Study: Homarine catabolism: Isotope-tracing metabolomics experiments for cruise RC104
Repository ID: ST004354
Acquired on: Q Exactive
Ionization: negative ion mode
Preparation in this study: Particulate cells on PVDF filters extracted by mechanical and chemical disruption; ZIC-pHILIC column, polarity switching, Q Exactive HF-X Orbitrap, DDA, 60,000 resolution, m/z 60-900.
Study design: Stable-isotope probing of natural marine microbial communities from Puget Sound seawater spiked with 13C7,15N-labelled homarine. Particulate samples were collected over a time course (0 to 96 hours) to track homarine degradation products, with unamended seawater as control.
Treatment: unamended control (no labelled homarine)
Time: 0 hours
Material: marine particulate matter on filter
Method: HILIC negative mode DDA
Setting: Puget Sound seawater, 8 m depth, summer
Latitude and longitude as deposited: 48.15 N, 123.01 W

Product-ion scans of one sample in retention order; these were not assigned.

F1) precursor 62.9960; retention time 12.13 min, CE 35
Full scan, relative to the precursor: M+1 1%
60.9919	1
62.9961	100

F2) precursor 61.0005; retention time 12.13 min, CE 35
60.9918	100

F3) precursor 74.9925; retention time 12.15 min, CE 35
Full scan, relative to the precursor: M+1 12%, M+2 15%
74.9926	100

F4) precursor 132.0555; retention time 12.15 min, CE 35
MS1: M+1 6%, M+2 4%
64.0180	9
65.0133	12
67.0289	65
70.0493	4
74.9926	43
77.0134	7
81.0445	20
83.0048	4
85.8837	4
91.0289	100
93.0002	8
105.0446	35
105.9452	4
106.0394	4
132.0557	85

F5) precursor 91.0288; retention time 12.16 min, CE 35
50.0024	29
59.9661	6
64.0180	5
69.8894	3
72.9958	3
74.9895	43
75.9609	3
84.0967	3
91.0289	100

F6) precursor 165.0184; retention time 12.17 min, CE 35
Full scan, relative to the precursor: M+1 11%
79.9562	3
82.0398	9
90.9701	14
121.0284	100
149.0087	9
165.0188	12

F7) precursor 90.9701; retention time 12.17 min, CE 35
50.0024	3
59.9660	2
65.0131	1
66.9652	1
74.9895	11
75.9609	1
80.0367	1
80.0950	1
90.9701	100

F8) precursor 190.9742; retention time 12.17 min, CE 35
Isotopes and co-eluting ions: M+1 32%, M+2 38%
74.9925	1
90.9700	1
132.9832	3
134.9808	1
150.9585	1
164.9385	3
190.9741	100

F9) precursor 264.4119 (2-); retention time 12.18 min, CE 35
74.9926	37
172.9760	68
202.9467	20
203.9465	31
215.9371	59
216.4378	54
216.9359	46
224.9421	74
225.4427	95
225.9416	90
229.4278	19
229.9258	45
237.9204	19
237.9318	90
238.4209	23
238.4325	100
238.9309	76
238.9484	59
247.4375	30
250.9224	45
251.4223	77
251.9211	59
259.9267	36
260.9250	29
282.9127	24
290.9223	97
308.9328	60
316.9015	22

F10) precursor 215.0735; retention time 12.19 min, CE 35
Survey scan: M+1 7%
65.9570	11
66.9648	22
74.9925	3
78.9578	4
92.0493	2
93.0527	4
94.0367	1
132.9833	4
138.0385	3
139.0418	2
140.0111	2
141.0142	1
142.9963	4
143.9998	5
144.0080	5
147.0998	8
148.9609	17
149.1155	14
158.0072	2
159.0108	2
171.0194	1
172.0028	1
174.9404	4
188.9535	2
191.9751	1
192.9510	2
192.9714	1
215.0735	100

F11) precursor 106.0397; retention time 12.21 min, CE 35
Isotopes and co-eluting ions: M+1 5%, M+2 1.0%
59.9953	2
64.0180	10
65.0133	15
102.9224	1
103.9192	1
106.0398	100

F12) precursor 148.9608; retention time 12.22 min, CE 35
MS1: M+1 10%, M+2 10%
74.9925	58
75.9934	1
90.9322	2
106.0398	2
148.9609	100

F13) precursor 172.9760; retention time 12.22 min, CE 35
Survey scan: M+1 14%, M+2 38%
65.0132	3
74.9926	50
90.9702	9
91.0289	3
111.0440	4
111.0802	3
119.0238	3
128.0341	3
129.0546	6
132.0556	7
132.9832	100
133.9839	2
146.0350	2
154.9465	40
172.9760	92

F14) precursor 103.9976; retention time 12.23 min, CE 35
60.0079	47
72.0079	44
74.0234	100
88.8650	18

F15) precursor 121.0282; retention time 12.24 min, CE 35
65.9973	34
73.9660	11
83.8821	12
93.0333	51
94.9921	20
114.1046	13
117.8810	12
121.0283	100

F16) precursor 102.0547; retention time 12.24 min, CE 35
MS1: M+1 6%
72.9928	3
73.0282	18
75.9933	8
76.9831	3
84.0173	4
102.0549	100

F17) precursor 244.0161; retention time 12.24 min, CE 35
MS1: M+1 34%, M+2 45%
74.9926	2
168.0146	7
186.0249	6
195.9583	3
198.0103	9
208.9478	4
216.7481	4
216.7613	4
217.0049	4
226.0054	100
244.0161	32

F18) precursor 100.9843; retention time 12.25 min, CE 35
56.9944	25
58.0285	17
60.9918	13
74.9926	100

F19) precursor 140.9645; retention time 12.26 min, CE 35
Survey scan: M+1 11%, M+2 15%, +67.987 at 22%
63.9612	6
74.9926	100

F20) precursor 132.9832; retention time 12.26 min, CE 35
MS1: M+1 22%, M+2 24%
65.0133	2
74.9926	8
91.0289	2
93.0000	3
106.0399	1
132.9833	100

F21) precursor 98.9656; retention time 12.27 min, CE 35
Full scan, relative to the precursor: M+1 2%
59.2495	81
67.5880	100
68.0977	81
88.5135	88

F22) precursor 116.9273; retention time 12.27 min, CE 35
59.0127	2
72.8999	1
73.0283	11
90.0085	7
99.9246	18
107.1283	1
116.9274	100

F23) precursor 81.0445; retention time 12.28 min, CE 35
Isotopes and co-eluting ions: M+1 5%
64.0180	5
65.0133	18
81.0445	100

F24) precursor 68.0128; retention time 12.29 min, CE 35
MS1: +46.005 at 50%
50.0024	39
50.9636	1
51.9034	1
52.4234	1
55.6651	1
59.2397	1
61.7801	1
65.9973	3
68.0130	100

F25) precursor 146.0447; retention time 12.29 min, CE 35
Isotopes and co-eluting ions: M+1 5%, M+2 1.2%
85.0283	3
102.0549	100
128.0343	49
146.0449	28

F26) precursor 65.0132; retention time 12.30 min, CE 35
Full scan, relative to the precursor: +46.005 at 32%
64.0055	2
64.9690	1
65.0133	100

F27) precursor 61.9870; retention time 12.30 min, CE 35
61.9871	100
61.9951	19

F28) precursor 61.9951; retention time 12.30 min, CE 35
61.9872	100
61.9951	20

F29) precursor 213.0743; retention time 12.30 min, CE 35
63.9612	9
64.9690	20
65.9685	1
66.9648	1
92.0493	3
93.0527	3
134.0271	1
136.0428	3
137.0464	2
140.0109	1
141.0006	3
142.0042	5
146.0966	1
147.0999	7
148.1122	2
149.1155	11
156.0115	1
157.0153	2
213.0780	100

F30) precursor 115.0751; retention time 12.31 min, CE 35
55.8955	5
62.0234	5
64.0584	6
71.0126	14
71.0490	16
73.0395	11
74.9926	41
115.0753	100

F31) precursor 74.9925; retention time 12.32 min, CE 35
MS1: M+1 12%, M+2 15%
74.9926	100

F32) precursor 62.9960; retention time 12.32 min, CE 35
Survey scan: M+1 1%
62.9961	100

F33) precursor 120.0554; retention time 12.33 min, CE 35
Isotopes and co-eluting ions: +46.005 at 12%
61.9870	4
65.0133	2
70.0024	2
105.0318	2
107.0540	2
120.0555	100

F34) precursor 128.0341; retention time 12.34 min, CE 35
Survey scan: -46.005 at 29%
73.0498	2
79.9562	2
128.0342	100

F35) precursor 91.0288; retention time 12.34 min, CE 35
50.0024	21
59.9661	7
64.0180	5
74.9896	46
91.0289	100

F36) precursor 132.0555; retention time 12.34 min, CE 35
50.0024	4
64.0181	6
65.0133	19
67.0289	62
74.9905	3
74.9925	19
77.0131	5
81.0445	22
91.0289	100
93.0003	6
105.0447	28
132.0556	92

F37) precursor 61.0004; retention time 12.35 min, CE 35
60.9919	100

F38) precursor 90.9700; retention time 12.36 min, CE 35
50.0024	3
59.9660	1
64.0179	1
74.9895	9
90.9701	100

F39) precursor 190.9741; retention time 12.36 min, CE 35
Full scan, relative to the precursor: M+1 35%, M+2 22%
74.9925	1
90.9701	2
132.9834	2
134.9808	1
150.9585	2
164.9386	3
190.9742	100

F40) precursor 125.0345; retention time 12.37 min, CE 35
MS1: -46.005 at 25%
56.1167	67
61.6989	79
64.1840	69
69.1316	83
78.9579	100
98.9392	81
99.0331	73
110.2537	73
114.2117	68

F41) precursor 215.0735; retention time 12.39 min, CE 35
65.9570	12
66.9648	23
74.9925	2
78.9578	4
92.0493	3
93.0527	4
93.9758	1
132.9832	3
138.0385	3
139.0418	2
140.0107	3
141.0142	2
142.9964	5
143.9998	5
144.0080	5
147.0998	9
148.9608	15
149.1155	15
153.9980	1
158.0071	2
159.0106	3
171.0191	1
172.0029	1
174.9402	3
188.9536	1
192.9511	2
192.9715	1
215.0735	100

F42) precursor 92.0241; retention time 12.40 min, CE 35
50.0023	9
63.0371	2
63.9981	2
64.0898	3
65.0133	100
75.9890	3
79.8723	3
83.0437	3
92.0241	79

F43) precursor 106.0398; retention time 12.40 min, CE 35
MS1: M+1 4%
59.9953	1
64.0180	11
65.0133	14
79.0288	1
106.0398	100

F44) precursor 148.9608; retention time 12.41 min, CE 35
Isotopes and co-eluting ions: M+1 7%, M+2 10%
74.9926	65
75.9932	1
90.9701	2
148.9609	100

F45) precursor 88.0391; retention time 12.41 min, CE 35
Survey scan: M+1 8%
72.9269	11
74.0919	11
88.0391	100

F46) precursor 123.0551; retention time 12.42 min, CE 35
58.0286	15
62.0871	7
64.0180	12
70.0462	8
75.0498	8
75.0941	7
81.0446	100
82.0286	30
95.0125	9
95.0601	10
105.1418	8
108.8460	10
123.0553	93

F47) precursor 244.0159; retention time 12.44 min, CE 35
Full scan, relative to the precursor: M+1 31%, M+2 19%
168.0144	6
186.0251	6
198.0102	10
208.9472	2
226.0053	100
244.0161	31

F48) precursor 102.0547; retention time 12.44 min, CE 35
54.9409	2
66.9150	2
73.0282	12
84.0440	2
102.0548	100

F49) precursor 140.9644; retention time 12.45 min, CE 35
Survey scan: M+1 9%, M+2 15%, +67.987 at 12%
63.9611	6
74.9925	100

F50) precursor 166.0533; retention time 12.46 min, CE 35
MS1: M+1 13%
74.9926	1
79.9561	45
80.9639	3
90.0084	1
122.0240	2
122.0316	3
124.0508	1
166.0535	100

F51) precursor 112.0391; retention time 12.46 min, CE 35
61.6005	36
76.2125	39
87.4299	39
112.0391	100
